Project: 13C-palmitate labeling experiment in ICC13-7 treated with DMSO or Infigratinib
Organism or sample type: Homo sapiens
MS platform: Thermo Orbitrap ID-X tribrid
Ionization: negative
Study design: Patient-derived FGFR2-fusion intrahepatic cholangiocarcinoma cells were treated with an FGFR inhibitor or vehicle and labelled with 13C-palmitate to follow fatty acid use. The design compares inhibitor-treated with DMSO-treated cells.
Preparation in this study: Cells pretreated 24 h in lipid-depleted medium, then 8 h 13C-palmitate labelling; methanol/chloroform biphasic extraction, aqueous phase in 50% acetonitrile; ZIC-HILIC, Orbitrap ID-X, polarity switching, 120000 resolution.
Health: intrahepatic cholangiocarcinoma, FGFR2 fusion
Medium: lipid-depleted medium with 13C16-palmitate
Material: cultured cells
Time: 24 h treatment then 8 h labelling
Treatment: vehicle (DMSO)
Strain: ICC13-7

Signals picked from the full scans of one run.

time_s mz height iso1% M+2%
744 203.020 1.2e5 - -
745 123.902 1.2e5 - -
748 131.014 1.4e6 - -
748 251.071 1.3e6 - -
748 105.000 1.1e6 - -
748 89.024 1.1e6 - -
748 113.036 1.1e6 3 -
748 94.981 8.3e5 - -
748 128.035 5.0e5 - -
748 286.060 4.4e5 7 -
748 114.020 3.6e5 4 -
748 299.097 1.4e5 - -
749 130.017 3.1e5 - -
749 168.043 2.5e5 - -
749 148.028 2.3e5 - -
753 131.014 1.7e6 - -
753 130.017 9.9e5 - -
753 114.020 4.3e5 3 -
753 76.970 3.9e5 - -
753 175.043 3.7e5 - -
753 175.003 1.6e5 - -
753 153.028 1.4e5 - -
754 105.017 7.0e5 - -
754 149.024 5.1e5 - -
754 124.007 3.6e5 - -
754 132.050 2.1e5 15 3
754 195.051 1.5e5 10 -
754 137.054 1.1e5 - -
758 131.014 1.6e6 - -
758 217.997 1.1e6 1 3
758 113.036 7.1e5 5 -
758 175.043 3.5e5 - -
758 174.024 2.5e5 - -
758 165.059 1.1e5 - -
758 149.024 5.7e5 - -
758 148.028 3.7e5 - -
758 175.021 3.1e5 - -
758 104.021 2.8e5 - -
758 188.056 2.4e5 11 -
758 129.021 1.9e5 - -
758 116.929 1.5e5 - -
762 130.017 1.0e6 - -
762 105.017 8.2e5 - -
762 146.046 6.0e5 - -
762 662.101 5.9e5 25 -
762 98.967 5.1e5 - -
762 150.023 4.5e5 - -
762 113.036 4.0e5 - -
762 161.045 4.0e5 8 -
762 89.025 3.5e5 - -
762 104.004 3.4e5 - -
762 217.000 1.9e5 - -
762 346.056 1.5e5 13 -
762 190.063 1.1e5 - -
763 161.046 5.1e5 6 -
763 105.000 3.0e5 - -
763 175.043 2.3e5 - -
767 128.035 9.7e5 - -
767 130.042 2.8e5 14 3
767 240.045 1.7e5 - -
767 236.030 1.2e5 - -
768 131.014 1.1e6 - -
768 105.017 8.5e5 - -
768 104.021 3.4e5 - -
768 148.028 2.6e5 - -
768 165.059 1.1e5 10 -
771 102.056 1.9e6 0 13
771 429.104 9.9e5 - -
771 361.102 4.4e5 - -
771 363.108 2.0e5 - -
771 383.083 1.0e5 - -
772 104.035 1.1e6 2 1
772 116.047 3.7e5 - -
772 131.045 2.4e5 - -
772 202.081 2.0e5 - -
772 105.066 1.7e5 - -
776 103.059 6.5e5 - -
776 76.970 6.3e5 - -
776 152.060 2.5e5 - -
776 315.081 1.4e5 28 -
776 317.088 1.3e5 - -
776 293.099 1.0e5 - -
777 130.042 9.4e5 3 17
777 116.047 3.7e5 - -
780 94.981 1.3e6 - -
780 98.967 3.7e5 - -
780 104.004 3.1e5 - -
780 168.028 2.2e5 20 -
780 104.063 2.0e5 - -
780 170.035 1.0e5 - -
781 128.035 6.3e5 - -
781 104.035 4.8e5 - -
781 131.046 3.0e5 - -
781 145.062 3.0e5 - -
781 103.059 1.7e5 - -
785 78.959 1.5e6 - -
785 182.059 7.1e5 - -
785 329.112 3.1e5 23 -
785 149.024 2.1e5 - -
785 116.929 1.6e5 - -
785 148.028 1.4e5 - -
785 178.054 1.4e5 - -
785 331.119 1.2e5 - -
786 104.004 3.4e5 - -
786 160.062 1.4e5 - -
789 105.017 5.0e5 - -
789 145.062 3.2e5 - -
789 272.054 2.6e5 - -
789 74.025 2.3e5 - -
789 122.985 2.0e5 - -
789 140.977 1.8e5 - -
789 124.007 1.4e5 - -
789 244.076 1.4e5 - -
789 167.035 1.2e5 - -
789 288.066 1.0e5 - -
790 146.046 1.5e6 14 -
790 174.041 7.9e5 - -
790 104.035 3.2e5 - -
790 130.017 2.8e5 - -
790 131.014 1.8e5 - -
794 212.075 6.5e5 - -
794 280.036 3.5e5 5 -
794 95.962 2.4e5 - -
794 131.046 1.5e5 - -
794 202.079 1.4e5 - -
795 182.059 1.4e6 4 -
795 146.046 1.3e6 15 -
795 131.014 4.2e5 - -
795 137.041 2.4e5 - -
795 110.985 1.6e5 - -
795 149.056 1.6e5 - -
795 135.040 1.6e5 - -
795 148.028 1.2e5 - -
795 121.041 1.0e5 - -
799 168.043 5.8e5 - -
799 130.017 3.1e5 - -
799 154.027 3.1e5 6 -
799 135.040 2.3e5 - -
799 218.035 2.3e5 5 32
799 122.985 2.0e5 - -
799 145.062 1.8e5 - -
799 427.125 1.6e5 - -
799 315.096 1.3e5 - -
799 110.985 1.2e5 - -
799 548.191 1.1e5 - -
799 112.052 1.0e5 - -
799 146.046 5.1e5 - -
799 182.059 3.9e5 15 -
799 175.043 3.4e5 15 4
799 135.040 1.7e5 - -
799 100.986 1.3e5 - -
799 123.902 1.2e5 - -
799 130.017 1.1e5 - -
799 138.988 1.0e5 - -
803 105.000 1.3e6 - -
803 146.046 5.1e5 - -
803 88.040 2.8e5 - -
803 104.004 2.5e5 - -
804 154.027 4.9e5 4 1
804 146.046 2.1e5 - -
804 175.043 1.2e5 - -
808 132.030 1.8e6 0 2
808 105.000 1.2e6 - -
808 168.043 3.3e5 - -
808 104.004 2.7e5 - -
808 558.064 1.6e5 - -
808 122.985 1.4e5 - -
808 117.019 1.3e5 12 -
813 94.981 1.8e6 - -
813 608.081 8.6e5 23 -
813 171.006 5.8e5 - -
813 146.046 2.9e5 - -
813 120.029 2.1e5 12 2
813 147.030 1.8e5 9 3
813 789.140 1.4e5 - -
813 144.030 1.3e5 - -
814 154.027 4.4e5 - -
814 105.017 2.3e5 - -
814 105.000 1.5e5 - -
814 138.988 1.0e5 - -
818 105.000 1.1e6 - -
818 73.029 1.0e6 - -
818 99.009 2.1e5 13 17
818 258.038 1.8e5 - -
818 121.033 1.2e5 3 -
818 120.029 5.3e5 5 1
818 147.030 4.6e5 9 29
818 132.030 3.8e5 - -
818 105.017 2.3e5 - -
822 105.000 1.2e6 - -
822 192.018 8.6e5 4 -
822 421.064 7.2e5 - -
822 393.094 4.4e5 9 -
822 88.040 4.3e5 - -
822 232.010 2.2e5 - -
822 120.981 2.0e5 - -
822 102.028 1.2e5 - -
822 146.018 1.2e5 - -
822 130.062 1.1e5 - -
822 382.042 9.9e4 - -
